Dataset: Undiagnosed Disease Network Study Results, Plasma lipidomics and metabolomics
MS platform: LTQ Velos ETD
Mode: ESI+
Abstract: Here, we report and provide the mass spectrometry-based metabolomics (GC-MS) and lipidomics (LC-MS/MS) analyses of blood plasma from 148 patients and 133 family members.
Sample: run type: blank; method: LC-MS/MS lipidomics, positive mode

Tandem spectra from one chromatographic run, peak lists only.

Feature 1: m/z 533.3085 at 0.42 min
227.133 (8), 255.136 (8), 286.180 (8), 291.144 (7), 327.269 (8), 343.229 (18), 345.158 (7), 347.249 (8), 387.187 (8), 401.232 (8), 403.218 (36), 413.142 (18), 419.347 (12), 433.245 (9), 435.161 (14), 445.209 (20), 457.310 (10), 459.297 (8), 471.501 (10), 473.205 (25), 475.298 (17), 488.432 (10), 489.240 (11), 497.418 (14), 498.246 (30), 515.226 (100), 516.282 (63), 524.738 (56)

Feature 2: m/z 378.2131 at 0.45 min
85.087 (10), 95.108 (8), 97.071 (36), 99.023 (45), 101.117 (21), 111.113 (18), 113.119 (26), 115.037 (35), 123.139 (26), 125.029 (8), 137.078 (9), 139.120 (7), 141.153 (23), 157.074 (43), 159.146 (10), 165.144 (10), 171.129 (11), 203.149 (9), 246.090 (7), 248.234 (22), 315.257 (15), 318.302 (12), 333.306 (19), 336.265 (7), 343.252 (39), 350.234 (7), 360.226 (71), 361.130 (100)

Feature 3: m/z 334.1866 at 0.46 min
99.129 (13), 101.087 (19), 109.124 (10), 111.140 (4), 113.089 (20), 115.086 (16), 124.941 (8), 129.101 (5), 131.081 (9), 139.125 (6), 141.172 (7), 149.123 (14), 155.004 (10), 157.137 (13), 167.059 (8), 169.126 (21), 171.213 (22), 173.213 (4), 204.146 (7), 215.112 (11), 256.205 (4), 257.149 (11), 271.131 (7), 289.190 (7), 298.292 (4), 299.210 (10), 316.318 (30), 317.130 (100)

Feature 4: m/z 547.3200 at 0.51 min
311.314 (13), 327.106 (18), 329.212 (13), 343.228 (20), 357.313 (16), 359.238 (16), 361.337 (17), 373.179 (13), 417.234 (63), 427.177 (18), 433.274 (19), 449.263 (34), 459.271 (28), 470.410 (14), 471.349 (13), 473.299 (21), 484.362 (16), 485.402 (17), 487.492 (29), 489.458 (20), 501.401 (16), 503.248 (30), 511.312 (17), 512.378 (47), 528.467 (60), 529.378 (100), 530.288 (69), 538.956 (17)

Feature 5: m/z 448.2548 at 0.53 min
97.120 (14), 99.024 (15), 101.057 (6), 109.058 (9), 111.135 (7), 112.980 (11), 115.094 (12), 123.127 (14), 125.111 (6), 140.988 (10), 156.991 (10), 169.078 (21), 187.228 (7), 204.148 (7), 227.149 (6), 229.070 (6), 301.056 (8), 318.209 (24), 371.052 (16), 385.237 (11), 388.331 (6), 397.232 (6), 403.344 (9), 413.133 (36), 429.332 (8), 430.439 (27), 431.215 (100), 432.037 (6)

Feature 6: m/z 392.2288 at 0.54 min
97.047 (18), 99.034 (27), 101.092 (10), 109.128 (8), 111.057 (12), 113.052 (21), 115.101 (13), 123.081 (11), 125.008 (7), 127.046 (9), 137.163 (5), 148.987 (17), 150.044 (8), 157.149 (30), 167.112 (6), 169.115 (6), 171.044 (9), 262.216 (9), 280.158 (10), 304.353 (7), 315.218 (6), 329.156 (15), 332.329 (7), 347.283 (10), 357.106 (46), 373.394 (10), 374.325 (45), 375.214 (100)

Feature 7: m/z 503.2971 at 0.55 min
96.051 (15), 97.065 (23), 109.065 (15), 111.044 (15), 113.061 (15), 121.101 (20), 122.839 (14), 123.042 (44), 123.080 (26), 133.087 (26), 181.083 (20), 183.063 (14), 195.101 (17), 197.077 (18), 200.948 (14), 239.128 (24), 264.270 (39), 280.265 (25), 296.839 (13), 361.323 (14), 369.927 (16), 371.201 (20), 488.548 (14), 503.304 (100)

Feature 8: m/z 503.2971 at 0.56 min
133.065 (8), 255.244 (9), 264.328 (24), 280.150 (14), 281.136 (11), 283.105 (11), 311.198 (9), 317.238 (10), 325.265 (8), 371.269 (16), 373.195 (30), 383.143 (13), 399.220 (8), 405.094 (33), 413.180 (8), 415.155 (33), 426.233 (12), 427.299 (8), 429.325 (9), 443.213 (19), 445.158 (26), 457.404 (10), 458.308 (14), 459.242 (16), 467.281 (11), 468.303 (20), 485.301 (99), 486.271 (100)

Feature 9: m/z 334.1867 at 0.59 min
99.133 (18), 101.101 (17), 109.042 (14), 111.097 (10), 113.141 (12), 115.144 (14), 123.145 (9), 129.073 (6), 131.053 (6), 149.168 (11), 157.147 (27), 167.078 (10), 169.130 (25), 171.189 (27), 189.208 (6), 204.112 (5), 215.191 (9), 225.160 (4), 227.214 (5), 231.259 (6), 239.192 (6), 257.165 (8), 267.160 (4), 274.161 (4), 290.193 (6), 299.217 (19), 316.247 (33), 317.154 (100)

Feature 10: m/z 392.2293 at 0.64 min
97.077 (19), 99.034 (25), 101.037 (10), 109.102 (7), 111.102 (9), 113.026 (24), 115.096 (9), 125.130 (7), 127.074 (8), 141.090 (8), 149.038 (11), 157.031 (22), 169.146 (9), 171.157 (7), 215.162 (6), 262.198 (11), 279.157 (5), 280.156 (8), 315.266 (7), 329.300 (13), 332.305 (8), 341.282 (9), 346.232 (6), 347.255 (10), 357.183 (45), 373.389 (9), 374.222 (43), 375.218 (100)

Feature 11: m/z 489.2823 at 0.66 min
123.096 (5), 169.197 (7), 229.152 (5), 269.181 (9), 283.250 (6), 285.155 (5), 300.975 (9), 305.224 (5), 307.232 (6), 342.275 (5), 357.209 (8), 359.288 (10), 369.246 (18), 375.306 (9), 391.030 (9), 401.269 (21), 413.292 (12), 415.228 (7), 429.341 (17), 431.243 (17), 443.392 (11), 445.346 (10), 453.254 (5), 454.242 (30), 461.222 (5), 471.223 (100), 472.309 (72), 480.922 (69)

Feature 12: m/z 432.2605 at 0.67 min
97.127 (4), 99.062 (4), 123.129 (7), 127.063 (3), 169.175 (4), 209.149 (3), 303.242 (8), 305.119 (4), 313.216 (6), 319.139 (6), 321.137 (7), 323.052 (4), 333.268 (7), 335.119 (4), 345.151 (9), 356.243 (6), 359.280 (4), 371.363 (3), 373.228 (17), 375.293 (10), 382.280 (7), 387.174 (8), 389.297 (5), 397.291 (12), 398.282 (16), 399.398 (4), 415.252 (66), 416.246 (100)

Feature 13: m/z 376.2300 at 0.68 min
97.025 (14), 99.056 (36), 109.072 (3), 111.047 (8), 113.070 (7), 115.088 (6), 123.128 (6), 125.037 (4), 141.088 (7), 155.091 (3), 157.065 (52), 169.128 (7), 171.091 (6), 183.131 (3), 195.070 (4), 213.172 (3), 215.081 (3), 299.167 (4), 301.129 (5), 313.220 (7), 316.226 (4), 325.187 (3), 331.202 (11), 340.279 (4), 341.157 (36), 357.678 (5), 358.429 (19), 359.187 (100)

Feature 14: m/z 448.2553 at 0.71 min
97.062 (9), 99.138 (12), 109.091 (10), 111.123 (8), 113.042 (11), 115.147 (14), 123.155 (15), 125.061 (6), 137.145 (6), 139.154 (7), 141.108 (10), 157.051 (13), 169.085 (22), 187.203 (5), 227.175 (6), 301.202 (6), 318.181 (32), 371.345 (11), 381.335 (5), 385.317 (9), 388.369 (7), 397.337 (6), 403.328 (10), 413.285 (29), 429.310 (6), 430.287 (21), 431.222 (100), 432.198 (6)

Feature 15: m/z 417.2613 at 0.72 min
97.119 (8), 99.134 (10), 111.106 (4), 123.101 (9), 127.085 (4), 153.093 (5), 155.067 (5), 157.145 (9), 165.202 (3), 169.151 (5), 171.163 (5), 199.119 (4), 215.178 (3), 245.252 (3), 271.232 (4), 288.183 (3), 337.209 (4), 341.208 (15), 343.255 (3), 355.071 (9), 358.267 (5), 365.150 (3), 367.293 (3), 373.220 (12), 383.104 (30), 399.652 (5), 400.486 (17), 401.257 (100)

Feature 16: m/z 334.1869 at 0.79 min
97.092 (28), 99.041 (19), 101.084 (23), 109.108 (16), 111.102 (12), 113.139 (28), 115.118 (23), 123.141 (13), 125.102 (9), 131.089 (8), 137.103 (10), 149.051 (13), 153.187 (7), 155.087 (9), 157.120 (18), 167.105 (17), 169.048 (39), 171.045 (32), 204.075 (17), 215.157 (13), 229.108 (6), 234.093 (5), 271.095 (8), 273.961 (6), 289.257 (9), 299.189 (15), 316.191 (43), 317.132 (100)

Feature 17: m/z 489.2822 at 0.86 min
219.197 (8), 267.254 (6), 269.277 (8), 283.275 (14), 293.143 (8), 298.198 (6), 329.270 (10), 357.223 (7), 359.305 (17), 369.219 (17), 371.321 (6), 385.261 (9), 389.423 (6), 391.205 (10), 401.273 (15), 412.189 (9), 415.365 (7), 426.340 (6), 429.421 (11), 431.154 (14), 443.274 (12), 445.467 (10), 453.368 (13), 454.405 (21), 469.873 (9), 471.309 (100), 472.350 (86), 480.948 (51)

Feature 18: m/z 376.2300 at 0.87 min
97.102 (12), 99.041 (37), 101.100 (3), 109.119 (3), 111.082 (5), 113.031 (9), 115.131 (10), 123.097 (7), 125.119 (4), 141.126 (5), 153.164 (3), 155.156 (4), 157.063 (45), 169.129 (7), 185.169 (3), 215.147 (4), 246.266 (4), 299.188 (7), 301.159 (7), 313.301 (5), 316.156 (5), 325.240 (4), 331.171 (5), 340.251 (3), 341.176 (42), 358.117 (17), 359.182 (100), 376.235 (3)

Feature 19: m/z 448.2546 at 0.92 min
97.071 (14), 99.065 (17), 101.122 (10), 109.141 (9), 111.132 (9), 113.072 (10), 115.069 (13), 123.058 (13), 136.974 (8), 141.076 (11), 153.187 (6), 157.046 (18), 169.058 (24), 187.138 (10), 204.224 (10), 318.186 (28), 343.172 (7), 371.308 (16), 385.336 (8), 388.301 (6), 395.318 (6), 397.337 (7), 403.253 (7), 413.155 (50), 429.364 (8), 430.428 (29), 431.248 (100), 432.256 (7)

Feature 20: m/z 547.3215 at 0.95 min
254.886 (20), 269.204 (12), 303.128 (15), 341.021 (10), 343.203 (10), 357.348 (10), 361.435 (15), 375.321 (13), 401.408 (16), 417.282 (53), 426.085 (13), 427.276 (21), 433.310 (9), 445.360 (9), 449.148 (13), 452.381 (9), 459.373 (23), 473.329 (18), 485.435 (14), 487.271 (46), 489.332 (24), 501.449 (15), 503.047 (22), 511.183 (18), 512.329 (35), 528.674 (81), 529.422 (100), 530.376 (74)

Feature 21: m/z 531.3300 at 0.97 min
123.064 (10), 211.200 (9), 229.183 (10), 255.179 (19), 269.308 (16), 271.111 (11), 297.195 (13), 311.306 (11), 327.070 (12), 341.225 (18), 343.300 (13), 357.221 (9), 371.219 (11), 401.254 (51), 411.183 (24), 427.398 (11), 433.206 (20), 437.328 (10), 443.207 (34), 454.271 (11), 455.333 (12), 468.321 (13), 471.326 (45), 473.276 (25), 478.287 (11), 496.316 (40), 513.330 (85), 514.310 (100)

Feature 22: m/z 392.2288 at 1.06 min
95.096 (9), 97.091 (17), 99.079 (22), 101.130 (11), 109.150 (8), 111.079 (10), 113.085 (26), 115.087 (22), 123.068 (12), 125.012 (7), 127.134 (6), 141.066 (10), 149.016 (10), 157.129 (32), 169.113 (10), 171.095 (10), 262.175 (10), 279.289 (7), 280.233 (9), 329.086 (13), 332.232 (10), 341.140 (8), 346.363 (6), 347.145 (9), 357.290 (44), 373.247 (11), 374.292 (56), 375.191 (100)

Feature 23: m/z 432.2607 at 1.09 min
97.109 (4), 123.084 (7), 127.090 (4), 169.142 (5), 247.231 (4), 255.116 (4), 261.112 (6), 263.233 (4), 275.184 (5), 289.238 (4), 302.294 (5), 303.292 (5), 313.214 (9), 319.108 (4), 321.069 (11), 329.223 (4), 333.246 (7), 335.192 (5), 345.158 (9), 351.256 (6), 369.228 (7), 373.301 (13), 375.166 (7), 387.343 (9), 397.434 (16), 398.309 (13), 415.217 (77), 416.229 (100)

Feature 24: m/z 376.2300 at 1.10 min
97.062 (14), 99.089 (39), 101.062 (4), 111.107 (8), 113.116 (11), 115.052 (7), 123.155 (7), 125.109 (4), 127.132 (4), 139.138 (3), 141.132 (7), 155.179 (4), 157.078 (57), 169.026 (10), 171.068 (4), 183.090 (3), 185.004 (4), 241.127 (3), 271.099 (3), 299.137 (9), 301.103 (3), 313.146 (6), 316.179 (4), 331.208 (8), 341.166 (46), 357.307 (4), 358.284 (16), 359.157 (100)

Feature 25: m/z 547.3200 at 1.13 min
123.153 (12), 281.174 (11), 289.157 (10), 302.215 (9), 303.148 (12), 339.167 (9), 343.172 (11), 359.184 (11), 375.217 (10), 417.234 (58), 427.240 (17), 433.297 (11), 447.301 (11), 449.098 (15), 457.352 (8), 459.230 (28), 470.200 (11), 471.363 (16), 473.322 (8), 487.305 (23), 489.325 (39), 501.247 (11), 503.242 (22), 511.620 (13), 512.348 (51), 528.619 (42), 529.371 (100), 530.344 (55)

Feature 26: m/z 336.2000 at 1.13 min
95.085 (34), 97.065 (60), 99.044 (51), 101.060 (52), 113.060 (75), 117.874 (39), 120.121 (37), 131.070 (48), 138.092 (100), 162.129 (53), 205.844 (37), 265.301 (38), 318.210 (94)

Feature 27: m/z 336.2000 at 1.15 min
97.095 (12), 99.042 (5), 109.110 (6), 111.146 (9), 113.109 (4), 115.155 (15), 125.073 (6), 127.052 (4), 130.970 (13), 157.130 (8), 173.183 (5), 222.251 (9), 247.093 (4), 248.247 (9), 249.242 (6), 259.096 (4), 264.280 (4), 274.999 (7), 276.225 (15), 278.156 (9), 285.158 (5), 290.253 (9), 292.256 (10), 300.307 (6), 301.213 (12), 317.318 (8), 318.207 (100), 319.216 (75)

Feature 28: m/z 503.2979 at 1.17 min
123.082 (11), 177.211 (11), 227.173 (11), 247.045 (10), 255.099 (14), 259.225 (12), 280.270 (18), 281.331 (21), 286.253 (9), 371.308 (14), 373.302 (22), 383.250 (12), 387.319 (10), 405.140 (19), 415.257 (24), 429.353 (11), 441.368 (10), 443.249 (22), 445.226 (27), 457.350 (15), 458.389 (12), 459.356 (17), 467.314 (13), 468.304 (41), 484.732 (36), 485.367 (79), 486.299 (100), 495.024 (14)

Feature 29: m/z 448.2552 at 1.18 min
99.074 (13), 101.094 (5), 109.051 (7), 111.139 (7), 113.154 (12), 115.059 (20), 123.138 (13), 125.117 (10), 139.156 (7), 141.027 (14), 157.150 (16), 165.156 (6), 169.058 (25), 183.126 (9), 187.171 (8), 204.129 (8), 301.259 (7), 318.249 (38), 371.254 (13), 373.278 (7), 381.306 (7), 385.332 (13), 403.270 (11), 413.222 (37), 430.528 (35), 431.299 (100), 432.199 (6), 448.259 (6)

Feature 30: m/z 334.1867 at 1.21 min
99.077 (17), 101.115 (31), 109.123 (16), 111.065 (9), 113.098 (20), 115.133 (17), 123.062 (17), 127.120 (6), 139.102 (5), 149.009 (13), 155.147 (8), 157.074 (19), 167.141 (13), 169.165 (25), 171.062 (23), 187.137 (9), 201.056 (5), 204.234 (8), 215.191 (14), 240.991 (5), 257.171 (6), 267.145 (7), 271.134 (8), 288.274 (6), 289.203 (7), 299.176 (25), 316.059 (32), 317.172 (100)

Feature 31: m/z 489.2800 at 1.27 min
123.003 (8), 137.164 (7), 283.113 (14), 297.186 (13), 302.194 (9), 327.213 (9), 329.216 (8), 339.126 (9), 357.331 (10), 359.329 (19), 369.258 (12), 385.372 (10), 391.144 (9), 399.038 (7), 401.050 (21), 412.229 (15), 425.352 (10), 426.274 (13), 427.392 (8), 429.253 (23), 431.300 (20), 445.243 (10), 447.391 (8), 453.511 (9), 454.386 (28), 471.273 (100), 472.218 (97), 480.823 (98)

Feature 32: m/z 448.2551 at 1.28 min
99.032 (17), 101.128 (5), 111.144 (7), 113.140 (14), 115.074 (16), 123.102 (15), 125.074 (6), 137.059 (6), 141.152 (8), 157.070 (13), 169.180 (23), 171.106 (5), 227.104 (5), 229.206 (4), 301.122 (8), 318.163 (33), 371.273 (16), 381.398 (6), 385.221 (11), 388.275 (5), 395.211 (5), 397.279 (6), 403.364 (7), 413.218 (45), 430.420 (24), 431.259 (100), 432.152 (6), 448.254 (6)

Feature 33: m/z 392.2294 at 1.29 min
97.099 (17), 101.077 (8), 109.066 (6), 113.122 (21), 115.099 (14), 123.161 (11), 125.085 (7), 127.147 (6), 141.161 (5), 149.036 (11), 153.144 (6), 157.111 (26), 169.093 (6), 171.083 (10), 185.126 (6), 262.210 (9), 279.149 (8), 280.238 (11), 315.186 (7), 329.241 (13), 332.370 (7), 341.183 (7), 346.364 (6), 347.274 (5), 357.131 (33), 373.331 (8), 374.255 (49), 375.148 (100)

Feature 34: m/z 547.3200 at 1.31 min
195.116 (9), 227.126 (9), 255.136 (9), 259.179 (9), 315.339 (9), 343.180 (10), 357.310 (9), 359.183 (9), 417.316 (65), 427.093 (16), 443.232 (8), 449.157 (26), 459.357 (17), 465.257 (9), 470.374 (13), 471.359 (11), 485.091 (29), 487.265 (30), 489.364 (30), 501.460 (11), 502.307 (13), 503.354 (15), 511.252 (18), 512.322 (43), 513.433 (8), 528.685 (57), 529.418 (100), 530.345 (90)

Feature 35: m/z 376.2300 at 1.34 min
97.020 (12), 99.059 (28), 109.068 (4), 111.041 (6), 113.014 (8), 115.037 (5), 123.120 (6), 125.100 (4), 127.025 (4), 140.981 (5), 154.998 (5), 157.038 (46), 169.050 (9), 171.109 (3), 181.187 (4), 215.171 (4), 246.193 (4), 271.195 (3), 299.067 (5), 301.199 (4), 313.158 (6), 316.203 (5), 325.228 (4), 331.224 (8), 340.410 (8), 341.194 (37), 358.322 (15), 359.156 (100)

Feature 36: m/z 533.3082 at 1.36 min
227.201 (11), 255.264 (11), 283.269 (13), 329.209 (18), 343.268 (17), 345.216 (10), 388.211 (11), 401.058 (10), 403.309 (34), 413.313 (12), 419.300 (10), 433.323 (9), 435.247 (13), 445.332 (19), 456.494 (11), 457.413 (13), 459.387 (10), 471.351 (10), 473.341 (56), 474.875 (13), 475.478 (20), 489.384 (17), 497.282 (22), 498.365 (37), 515.223 (100), 516.315 (93), 522.184 (14), 524.899 (90)

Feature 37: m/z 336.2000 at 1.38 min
97.134 (12), 99.111 (6), 135.059 (6), 137.026 (12), 138.182 (7), 155.121 (6), 156.894 (12), 166.133 (6), 169.193 (12), 189.148 (7), 205.222 (9), 217.177 (7), 226.270 (8), 248.245 (5), 251.314 (10), 262.120 (15), 273.191 (12), 274.215 (9), 276.251 (19), 278.227 (21), 283.164 (5), 290.298 (9), 294.161 (8), 300.096 (15), 301.226 (34), 308.290 (8), 318.168 (100), 319.274 (78)

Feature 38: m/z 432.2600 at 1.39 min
99.092 (5), 113.050 (4), 123.087 (4), 169.177 (3), 248.973 (4), 261.191 (4), 279.152 (4), 303.315 (9), 305.084 (3), 313.031 (8), 319.114 (4), 320.954 (9), 322.951 (5), 333.217 (5), 335.132 (6), 345.208 (4), 356.239 (5), 369.225 (6), 371.295 (5), 373.227 (15), 375.262 (5), 382.225 (5), 387.324 (6), 389.356 (5), 397.299 (10), 398.182 (17), 415.148 (69), 416.215 (100)

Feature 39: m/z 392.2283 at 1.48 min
97.131 (17), 99.037 (30), 101.096 (8), 109.144 (7), 111.098 (8), 113.106 (35), 115.059 (12), 123.074 (8), 125.003 (10), 127.123 (7), 141.182 (8), 149.033 (17), 153.145 (6), 157.115 (26), 167.125 (8), 169.142 (8), 171.150 (7), 262.218 (6), 280.242 (7), 317.293 (7), 329.251 (9), 332.324 (11), 341.255 (11), 356.305 (10), 357.183 (42), 373.312 (11), 374.369 (53), 375.207 (100)

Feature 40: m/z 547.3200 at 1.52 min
211.203 (10), 245.169 (15), 262.197 (10), 285.027 (11), 307.081 (11), 361.065 (21), 373.212 (15), 417.259 (67), 427.339 (14), 433.418 (11), 443.346 (13), 445.266 (13), 447.347 (14), 449.128 (22), 459.360 (14), 470.297 (13), 471.230 (13), 473.291 (10), 487.354 (30), 489.244 (22), 494.314 (10), 503.262 (13), 511.358 (21), 512.326 (46), 528.790 (58), 529.474 (100), 530.314 (88), 538.672 (12)

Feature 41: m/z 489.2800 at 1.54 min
111.018 (6), 123.089 (7), 181.141 (6), 211.105 (6), 241.146 (6), 245.062 (7), 271.172 (8), 283.074 (14), 329.309 (7), 359.260 (21), 369.141 (10), 389.130 (7), 391.213 (8), 401.264 (14), 407.296 (7), 412.218 (6), 415.257 (9), 417.334 (6), 427.345 (7), 429.261 (23), 431.386 (8), 443.309 (9), 445.212 (12), 453.317 (6), 454.251 (23), 471.219 (100), 472.268 (80), 480.915 (66)

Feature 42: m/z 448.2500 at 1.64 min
97.028 (16), 99.047 (16), 101.064 (11), 109.021 (17), 111.085 (12), 113.102 (13), 115.026 (14), 123.103 (18), 125.142 (12), 141.142 (16), 157.016 (16), 165.104 (9), 169.081 (31), 171.141 (10), 187.109 (12), 204.166 (10), 227.092 (9), 318.184 (44), 371.223 (29), 381.311 (7), 385.195 (19), 395.269 (7), 397.163 (9), 403.165 (15), 412.441 (7), 413.198 (37), 429.518 (13), 431.245 (100)

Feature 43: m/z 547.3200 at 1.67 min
232.875 (9), 243.256 (9), 282.922 (9), 329.271 (10), 331.352 (10), 357.256 (9), 359.255 (9), 374.461 (12), 403.391 (13), 415.319 (14), 417.253 (55), 427.289 (12), 449.107 (32), 459.385 (23), 469.783 (9), 470.524 (12), 471.435 (16), 473.457 (10), 487.358 (44), 489.350 (34), 496.293 (10), 503.385 (14), 511.385 (19), 512.317 (45), 515.322 (12), 528.735 (38), 529.398 (100), 530.304 (98)

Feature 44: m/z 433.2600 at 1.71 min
97.065 (4), 99.094 (6), 139.051 (5), 261.070 (5), 265.264 (5), 269.284 (4), 275.189 (7), 291.116 (6), 303.191 (8), 305.295 (6), 313.183 (7), 320.991 (11), 322.891 (8), 329.237 (6), 335.075 (7), 345.168 (10), 356.233 (5), 369.265 (5), 373.169 (14), 375.343 (5), 382.260 (5), 387.271 (16), 389.285 (7), 397.367 (15), 398.354 (16), 405.328 (5), 415.277 (82), 416.226 (100)

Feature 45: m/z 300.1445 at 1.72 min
123.138 (3), 199.153 (4), 200.139 (3), 212.243 (4), 223.175 (4), 225.124 (2), 240.143 (5), 254.224 (4), 255.138 (5), 264.242 (7), 265.242 (7), 281.253 (3), 282.219 (29), 283.145 (100)

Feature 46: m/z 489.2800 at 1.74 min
209.125 (8), 211.072 (8), 253.131 (8), 283.120 (9), 285.347 (9), 327.389 (12), 341.167 (9), 359.314 (29), 367.149 (10), 369.169 (19), 377.256 (9), 385.270 (8), 388.807 (12), 391.119 (9), 401.259 (16), 412.289 (11), 415.175 (7), 426.292 (13), 429.111 (33), 431.183 (16), 438.087 (10), 443.378 (10), 445.393 (8), 453.264 (12), 454.216 (24), 471.231 (99), 472.221 (100), 480.871 (86)

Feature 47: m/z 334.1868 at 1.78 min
97.106 (19), 98.994 (16), 101.033 (31), 111.101 (12), 113.155 (19), 115.085 (28), 123.143 (11), 125.126 (8), 139.105 (9), 141.183 (9), 142.957 (9), 149.051 (14), 155.157 (6), 157.118 (29), 167.127 (14), 169.098 (24), 171.169 (24), 183.130 (6), 204.261 (9), 215.218 (16), 257.091 (6), 271.270 (7), 274.265 (7), 276.264 (6), 289.107 (8), 299.249 (26), 316.264 (34), 317.156 (100)

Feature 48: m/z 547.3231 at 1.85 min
211.119 (7), 239.236 (7), 261.109 (8), 289.227 (8), 327.309 (8), 357.320 (13), 375.206 (10), 387.074 (10), 403.247 (8), 415.247 (7), 416.423 (10), 417.288 (50), 443.311 (10), 447.408 (8), 449.272 (15), 459.366 (26), 465.170 (8), 471.472 (13), 487.093 (32), 488.309 (7), 489.298 (21), 501.525 (10), 503.294 (10), 511.218 (17), 512.302 (32), 528.652 (37), 529.374 (100), 530.304 (79)

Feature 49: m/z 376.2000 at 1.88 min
97.091 (12), 99.055 (36), 109.043 (3), 113.142 (7), 127.058 (3), 141.104 (5), 142.169 (3), 155.149 (4), 157.056 (45), 169.146 (10), 171.060 (4), 183.186 (3), 195.244 (4), 203.118 (3), 213.176 (3), 215.199 (4), 246.220 (4), 281.137 (3), 299.143 (10), 301.215 (4), 313.278 (7), 316.074 (4), 325.294 (4), 331.226 (8), 341.131 (42), 357.331 (4), 358.361 (17), 359.198 (100)

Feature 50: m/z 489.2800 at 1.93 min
123.100 (10), 255.190 (12), 269.232 (9), 317.247 (9), 329.364 (7), 345.271 (7), 359.307 (19), 360.995 (6), 369.212 (14), 385.126 (6), 391.129 (9), 397.313 (6), 401.266 (14), 412.281 (10), 426.306 (7), 429.322 (21), 431.178 (10), 433.176 (6), 443.352 (9), 444.281 (9), 445.263 (9), 453.369 (9), 454.297 (22), 470.561 (10), 471.336 (100), 472.297 (79), 478.052 (6), 480.913 (47)

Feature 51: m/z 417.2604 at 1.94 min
95.028 (3), 97.114 (8), 99.021 (15), 101.052 (3), 113.033 (10), 123.147 (5), 137.048 (4), 139.038 (4), 141.082 (6), 157.165 (11), 169.053 (4), 171.179 (3), 212.971 (4), 215.249 (4), 288.244 (5), 297.106 (3), 320.140 (5), 341.191 (20), 343.297 (7), 355.242 (14), 358.256 (6), 367.310 (4), 373.270 (14), 383.117 (34), 399.317 (3), 400.441 (28), 401.195 (100), 401.804 (4)
